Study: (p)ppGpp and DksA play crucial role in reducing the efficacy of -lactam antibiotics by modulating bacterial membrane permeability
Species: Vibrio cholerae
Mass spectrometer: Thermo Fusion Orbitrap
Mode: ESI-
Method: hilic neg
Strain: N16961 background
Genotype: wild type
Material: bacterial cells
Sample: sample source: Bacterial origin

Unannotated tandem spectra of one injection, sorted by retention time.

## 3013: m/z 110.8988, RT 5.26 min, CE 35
[55.078 100]
[57.044 91]
[73.883 92]
[100.004 97]
[104.940 91]

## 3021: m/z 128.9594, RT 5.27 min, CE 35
[57.034 100]
[63.085 78]
[73.065 98]

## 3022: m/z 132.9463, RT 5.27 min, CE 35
[51.112 30]
[51.207 31]
[59.013 100]
[60.565 26]
[71.931 33]
[82.641 26]
[92.192 26]
[94.069 30]
[121.353 30]

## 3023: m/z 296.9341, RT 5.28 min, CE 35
[53.937 21]
[93.051 22]
[99.102 18]
[110.898 29]
[124.997 19]
[125.031 24]
[179.011 100]
[183.011 50]
[223.001 32]

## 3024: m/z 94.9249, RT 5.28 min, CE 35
[70.067 93]
[89.979 100]

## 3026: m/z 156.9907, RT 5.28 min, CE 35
[59.014 100]

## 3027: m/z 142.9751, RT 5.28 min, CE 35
[59.014 100]

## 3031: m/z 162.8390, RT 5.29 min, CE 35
[61.988 21]
[103.924 10]
[111.118 10]
[124.159 9]
[158.889 10]
[162.839 100]

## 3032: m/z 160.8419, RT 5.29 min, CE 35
[59.013 21]
[59.089 15]
[82.096 13]
[99.029 15]
[160.842 100]

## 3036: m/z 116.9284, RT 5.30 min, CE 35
[59.013 12]
[73.029 100]
[99.008 7]
[99.925 30]
[116.928 22]
[116.932 4]

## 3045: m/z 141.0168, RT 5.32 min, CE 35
[59.014 100]

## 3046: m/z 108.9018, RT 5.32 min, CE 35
[50.877 90]
[75.606 100]
[100.068 100]
[100.670 88]

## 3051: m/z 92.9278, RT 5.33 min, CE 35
[55.664 43]
[60.240 46]
[62.832 42]
[65.014 100]
[65.535 48]
[84.189 51]
[84.854 53]
[87.124 44]

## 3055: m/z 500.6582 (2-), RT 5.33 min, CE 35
[78.959 100]
[96.969 7]
[108.901 4]
[134.047 35]
[158.925 12]
[211.001 7]
[272.957 8]
[315.023 6]
[315.524 4]
[339.078 7]
[346.055 6]
[357.089 7]
[382.550 14]
[383.051 9]
[408.011 5]
[500.656 9]
[686.142 9]
[687.141 5]

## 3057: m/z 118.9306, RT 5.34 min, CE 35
[59.014 100]

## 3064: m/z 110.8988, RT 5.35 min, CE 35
[103.049 89]
[106.081 100]

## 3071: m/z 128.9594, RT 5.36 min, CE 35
[52.576 86]
[52.678 98]
[56.799 77]
[64.582 92]
[75.015 92]
[79.508 86]
[86.382 78]
[98.840 95]
[101.213 100]
[118.285 79]
[124.381 81]
[127.120 92]

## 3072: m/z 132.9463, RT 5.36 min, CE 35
[59.013 100]
[62.950 41]
[115.999 48]

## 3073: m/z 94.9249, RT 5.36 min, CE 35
[62.470 85]
[64.443 82]
[68.810 88]
[80.006 100]
[81.095 99]
[84.106 93]

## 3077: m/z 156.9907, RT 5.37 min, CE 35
[59.014 100]

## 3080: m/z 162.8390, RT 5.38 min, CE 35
[50.914 19]
[64.139 20]
[71.157 15]
[76.676 17]
[96.355 18]
[140.734 19]
[144.871 19]
[162.839 100]

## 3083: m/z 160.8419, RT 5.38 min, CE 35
[53.068 22]
[59.013 55]
[104.953 22]
[128.035 26]
[160.841 100]

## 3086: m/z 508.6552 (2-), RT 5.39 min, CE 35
[78.959 100]
[96.969 6]
[108.901 7]
[110.899 7]
[134.047 30]
[158.925 9]
[211.000 6]
[272.956 7]
[315.024 9]
[339.078 15]
[357.089 8]
[382.550 25]
[408.011 7]
[419.047 5]
[508.655 11]
[686.141 13]
[938.347 6]

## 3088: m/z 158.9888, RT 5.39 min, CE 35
[59.014 100]
[61.018 6]

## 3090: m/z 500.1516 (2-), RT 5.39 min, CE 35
[78.959 100]
[96.969 6]
[108.901 6]
[134.047 34]
[158.925 10]
[208.037 4]
[211.001 8]
[272.956 6]
[315.024 8]
[339.078 11]
[346.055 5]
[357.089 8]
[382.550 29]
[383.051 6]
[686.142 11]

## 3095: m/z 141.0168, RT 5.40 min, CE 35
[59.014 100]

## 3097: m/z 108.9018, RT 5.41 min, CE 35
[50.534 78]
[57.636 83]
[73.869 100]
[80.251 90]
[83.893 94]
[86.404 89]
[86.596 84]
[93.141 84]
[98.067 82]

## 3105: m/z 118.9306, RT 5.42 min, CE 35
[59.014 100]

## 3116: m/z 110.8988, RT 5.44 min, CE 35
[65.885 91]
[77.061 93]
[82.071 100]

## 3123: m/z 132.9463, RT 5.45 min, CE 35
[57.954 46]
[59.013 100]
[89.061 34]
[100.976 31]
[108.919 35]

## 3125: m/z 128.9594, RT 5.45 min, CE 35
[53.305 89]
[57.877 100]
[59.013 99]
[67.699 77]
[68.634 83]
[69.219 92]
[76.154 89]
[95.807 90]

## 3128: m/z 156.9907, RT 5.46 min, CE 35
[59.014 100]

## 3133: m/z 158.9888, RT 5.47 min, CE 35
[59.014 100]
[61.018 5]

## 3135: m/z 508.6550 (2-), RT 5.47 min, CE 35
[55.478 4]
[57.078 5]
[73.798 4]
[78.959 100]
[84.121 4]
[96.969 5]
[107.841 5]
[110.899 5]
[124.811 5]
[134.047 31]
[158.925 11]
[211.001 9]
[272.957 7]
[301.853 5]
[315.023 11]
[339.078 19]
[357.088 9]
[382.549 32]
[383.051 7]
[386.420 4]
[393.522 5]
[408.011 8]
[464.623 5]
[508.655 11]
[686.141 16]

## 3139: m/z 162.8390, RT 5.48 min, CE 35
[50.904 20]
[61.988 36]
[146.035 24]
[162.838 100]

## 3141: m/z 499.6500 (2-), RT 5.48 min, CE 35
[78.959 100]
[96.969 9]
[134.047 46]
[158.925 13]
[211.001 9]
[272.956 6]
[315.022 11]
[339.078 18]
[357.089 5]
[382.550 20]
[383.051 4]
[408.011 6]
[419.044 6]
[499.649 4]
[686.141 11]
[827.282 4]

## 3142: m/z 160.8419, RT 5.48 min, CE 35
[50.021 21]
[54.989 21]
[59.013 58]
[113.888 21]
[160.841 100]

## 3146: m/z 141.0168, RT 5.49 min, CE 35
[59.014 100]

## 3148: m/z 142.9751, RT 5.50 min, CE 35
[59.014 100]

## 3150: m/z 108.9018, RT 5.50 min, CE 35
[52.730 76]
[69.523 86]
[80.595 100]
[104.063 85]
